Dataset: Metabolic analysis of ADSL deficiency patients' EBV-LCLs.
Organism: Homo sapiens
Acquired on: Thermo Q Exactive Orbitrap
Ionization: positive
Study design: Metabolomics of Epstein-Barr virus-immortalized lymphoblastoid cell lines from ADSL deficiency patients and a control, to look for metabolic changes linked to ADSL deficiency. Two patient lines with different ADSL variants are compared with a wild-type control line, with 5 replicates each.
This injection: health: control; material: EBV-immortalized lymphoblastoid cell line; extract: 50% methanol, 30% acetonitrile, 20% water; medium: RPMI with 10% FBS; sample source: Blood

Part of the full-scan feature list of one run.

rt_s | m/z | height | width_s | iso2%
23 | 83.060 | 5.9e6 | 8 | -
36 | 144.982 | 4.0e6 | 47 | -
40 | 146.980 | 1.9e6 | 67 | -
41 | 101.071 | 1.0e7 | 11 | -
60 | 144.982 | 4.2e6 | 25 | -
67 | 101.071 | 1.1e7 | 22 | -
69 | 171.113 | 7.5e6 | 8 | -
69 | 83.060 | 6.8e6 | 15 | -
72 | 766.568 | 1.5e6 | 17 | -
74 | 790.561 | 4.3e6 | 8 | 88
74 | 838.558 | 3.1e6 | 8 | -
74 | 836.544 | 2.2e6 | 9 | -
74 | 840.572 | 1.4e6 | 9 | 24
75 | 788.543 | 1.1e6 | 7 | -
76 | 680.480 | 1.8e6 | 9 | -
78 | 834.599 | 8.4e6 | 16 | -
78 | 768.552 | 4.8e6 | 15 | -
78 | 750.541 | 3.5e6 | 14 | -
78 | 748.526 | 3.3e6 | 12 | -
78 | 610.184 | 3.2e6 | 9 | 43
78 | 794.566 | 2.9e6 | 15 | -
78 | 776.554 | 2.4e6 | 11 | -
78 | 724.527 | 2.4e6 | 15 | 22
78 | 752.558 | 2.2e6 | 14 | 19
78 | 770.566 | 2.2e6 | 19 | -
78 | 798.599 | 1.8e6 | 19 | -
78 | 536.165 | 1.4e6 | 10 | 38
78 | 802.627 | 1.4e6 | 12 | -
78 | 774.544 | 1.4e6 | 14 | -
78 | 778.573 | 1.3e6 | 17 | -
78 | 674.462 | 1.3e6 | 11 | -
78 | 840.643 | 1.3e6 | 19 | -
78 | 818.604 | 1.1e6 | 16 | -
78 | 87.398 | 1.1e6 | 17 | -
79 | 786.600 | 6.8e7 | 19 | -
79 | 810.599 | 1.6e7 | 16 | -
79 | 391.284 | 1.4e7 | 15 | -
79 | 812.615 | 1.3e7 | 17 | -
79 | 808.584 | 1.3e7 | 16 | -
79 | 746.568 | 9.4e6 | 19 | 19
79 | 782.568 | 8.9e6 | 19 | -
79 | 836.615 | 7.9e6 | 15 | -
79 | 806.568 | 6.8e6 | 15 | -
79 | 814.630 | 6.7e6 | 20 | -
79 | 772.584 | 5.6e6 | 17 | -
79 | 838.629 | 4.1e6 | 16 | -
79 | 744.553 | 3.8e6 | 16 | -
79 | 800.615 | 3.3e6 | 17 | -
79 | 794.604 | 2.6e6 | 15 | -
79 | 792.589 | 2.2e6 | 14 | -
79 | 744.589 | 2.0e6 | 23 | -
79 | 860.615 | 1.6e6 | 14 | -
79 | 796.582 | 1.5e6 | 15 | -
79 | 780.552 | 1.4e6 | 19 | -
79 | 820.619 | 1.4e6 | 12 | -
79 | 816.640 | 1.3e6 | 19 | -
79 | 862.630 | 1.1e6 | 19 | -
80 | 788.615 | 4.2e7 | 20 | 12
80 | 730.538 | 6.3e6 | 19 | -
80 | 84.509 | 5.5e6 | 14 | -
80 | 832.584 | 4.6e6 | 14 | -
80 | 718.537 | 3.2e6 | 19 | -
80 | 756.553 | 3.0e6 | 17 | -
80 | 84.620 | 1.9e6 | 15 | -
80 | 149.023 | 1.8e6 | 20 | -
80 | 87.400 | 1.6e6 | 16 | -
80 | 766.535 | 1.4e6 | 16 | -
80 | 796.619 | 1.3e6 | 17 | 29
80 | 772.620 | 1.3e6 | 19 | -
80 | 81.394 | 1.1e6 | 15 | -
81 | 760.584 | 1.6e8 | 17 | 13
81 | 732.553 | 4.7e7 | 18 | -
81 | 758.569 | 2.7e7 | 17 | -
81 | 706.538 | 1.9e7 | 16 | 12
81 | 734.568 | 1.9e7 | 19 | 12
81 | 784.584 | 1.4e7 | 17 | -
81 | 84.507 | 3.7e6 | 16 | -
81 | 746.605 | 3.6e6 | 23 | -
81 | 720.552 | 2.7e6 | 17 | -
81 | 768.589 | 1.4e6 | 17 | -
81 | 259.154 | 1.0e6 | 14 | -
81 | 692.558 | 9.7e5 | 16 | -
82 | 378.248 | 2.0e7 | 11 | 3
82 | 703.574 | 1.9e7 | 18 | 17
82 | 361.222 | 1.8e7 | 12 | 3
82 | 774.600 | 8.0e6 | 19 | 9
82 | 704.523 | 3.8e6 | 18 | -
82 | 815.634 | 3.5e6 | 20 | -
82 | 718.573 | 3.3e6 | 19 | -
82 | 701.558 | 1.5e6 | 16 | -
82 | 675.543 | 1.4e6 | 17 | -
82 | 720.587 | 1.2e6 | 15 | -
82 | 84.619 | 1.2e6 | 17 | -
82 | 392.265 | 1.0e6 | 12 | -
82 | 793.592 | 9.7e5 | 20 | -
84 | 393.286 | 4.7e7 | 12 | 3
84 | 383.204 | 2.7e6 | 11 | -
84 | 813.681 | 1.8e6 | 27 | -
84 | 678.506 | 1.7e6 | 18 | 9
84 | 716.558 | 1.5e6 | 17 | -
85 | 432.238 | 1.8e7 | 13 | 4
85 | 414.285 | 8.0e6 | 13 | 5
85 | 376.259 | 7.4e6 | 12 | -
85 | 397.258 | 1.6e6 | 13 | -
85 | 279.159 | 1.2e6 | 16 | -
86 | 415.211 | 7.9e6 | 13 | 4
87 | 341.196 | 2.0e6 | 11 | -
87 | 404.207 | 1.2e6 | 13 | -
89 | 352.132 | 2.2e6 | 8 | -
89 | 176.071 | 1.6e6 | 8 | -
90 | 335.106 | 1.2e7 | 8 | 5
90 | 160.043 | 4.6e6 | 8 | -
90 | 522.355 | 2.0e6 | 13 | -
90 | 228.196 | 1.7e6 | 14 | -
90 | 357.088 | 1.1e6 | 8 | -
91 | 524.371 | 2.2e6 | 13 | -
91 | 520.332 | 1.3e6 | 9 | -
91 | 564.359 | 9.9e5 | 10 | -
93 | 244.191 | 5.8e6 | 8 | -
93 | 226.180 | 3.7e6 | 8 | -
93 | 496.340 | 3.6e6 | 10 | -
93 | 476.307 | 1.5e6 | 9 | -
94 | 432.280 | 1.9e6 | 8 | -
94 | 371.327 | 1.8e6 | 10 | -
94 | 290.160 | 1.1e6 | 8 | -
95 | 388.254 | 2.6e6 | 8 | -
96 | 343.295 | 5.3e6 | 6 | -
96 | 344.228 | 2.5e6 | 6 | -
96 | 84.509 | 1.8e6 | 11 | -
96 | 226.144 | 1.1e6 | 9 | -
97 | 118.086 | 5.7e6 | 16 | -
97 | 239.139 | 4.2e6 | 9 | -
97 | 302.196 | 3.8e6 | 5 | -
97 | 146.118 | 2.9e6 | 6 | -
97 | 300.202 | 2.7e6 | 5 | -
99 | 189.113 | 7.7e6 | 14 | 8
99 | 247.166 | 4.4e6 | 5 | -
99 | 195.123 | 2.3e6 | 5 | -
99 | 239.149 | 2.2e6 | 5 | -
99 | 170.118 | 1.6e6 | 6 | -
99 | 256.175 | 1.3e6 | 5 | -
100 | 155.081 | 1.1e6 | 8 | -
101 | 83.060 | 3.9e6 | 9 | -
101 | 125.071 | 3.4e6 | 9 | -
103 | 171.113 | 1.7e7 | 15 | -
103 | 124.087 | 9.3e6 | 24 | -
103 | 190.107 | 6.8e6 | 19 | -
103 | 143.082 | 3.0e6 | 28 | -
103 | 271.075 | 1.6e6 | 9 | -
104 | 246.170 | 1.1e6 | 9 | -
105 | 212.095 | 5.1e7 | 29 | 5
105 | 220.118 | 1.5e7 | 9 | -
105 | 125.071 | 3.2e6 | 8 | -
105 | 242.100 | 1.4e6 | 10 | -
109 | 118.086 | 9.1e6 | 11 | -
109 | 234.077 | 6.2e6 | 33 | -
109 | 194.085 | 5.3e6 | 28 | -
109 | 148.097 | 1.2e6 | 48 | -
110 | 232.154 | 1.9e6 | 10 | -
111 | 369.351 | 2.7e6 | 21 | 5
113 | 104.071 | 8.1e6 | 31 | -
113 | 141.113 | 1.2e6 | 31 | -
131 | 185.128 | 2.4e6 | 29 | -
135 | 195.123 | 1.1e6 | 25 | -
136 | 144.982 | 8.0e6 | 46 | 47
136 | 155.082 | 1.2e6 | 22 | -
138 | 172.097 | 1.3e7 | 12 | -
138 | 171.113 | 6.8e6 | 15 | -
138 | 220.118 | 4.5e6 | 14 | -
138 | 114.091 | 3.6e6 | 26 | -
138 | 160.076 | 2.5e6 | 25 | -
138 | 128.954 | 1.8e6 | 32 | -
138 | 151.097 | 1.4e6 | 12 | -
138 | 138.091 | 9.7e5 | 21 | -
150 | 104.107 | 3.6e6 | 11 | -
151 | 189.113 | 1.4e7 | 12 | -
151 | 166.097 | 9.5e6 | 12 | -
151 | 143.082 | 6.3e6 | 113 | -
151 | 207.124 | 2.2e6 | 82 | -
151 | 88.076 | 1.6e6 | 39 | -
151 | 233.915 | 1.3e6 | 12 | -
151 | 235.913 | 1.2e6 | 12 | -
153 | 86.096 | 2.9e6 | 12 | -
153 | 230.140 | 1.2e6 | 16 | -
154 | 124.087 | 6.5e7 | 4 | -
154 | 202.180 | 2.7e7 | 5 | -
154 | 101.071 | 2.6e7 | 5 | -
154 | 247.166 | 1.2e7 | 5 | -
154 | 239.139 | 9.7e6 | 6 | -
154 | 293.243 | 7.7e6 | 5 | -
154 | 83.060 | 7.4e6 | 88 | -
154 | 231.124 | 2.4e6 | 5 | -
154 | 343.295 | 2.2e6 | 5 | -
154 | 213.113 | 1.8e6 | 6 | -
154 | 496.340 | 1.8e6 | 5 | -
154 | 122.096 | 1.7e6 | 6 | -
154 | 302.196 | 1.6e6 | 6 | -
154 | 225.135 | 1.3e6 | 6 | -
154 | 261.121 | 1.3e6 | 9 | -
155 | 123.055 | 5.2e7 | 5 | -
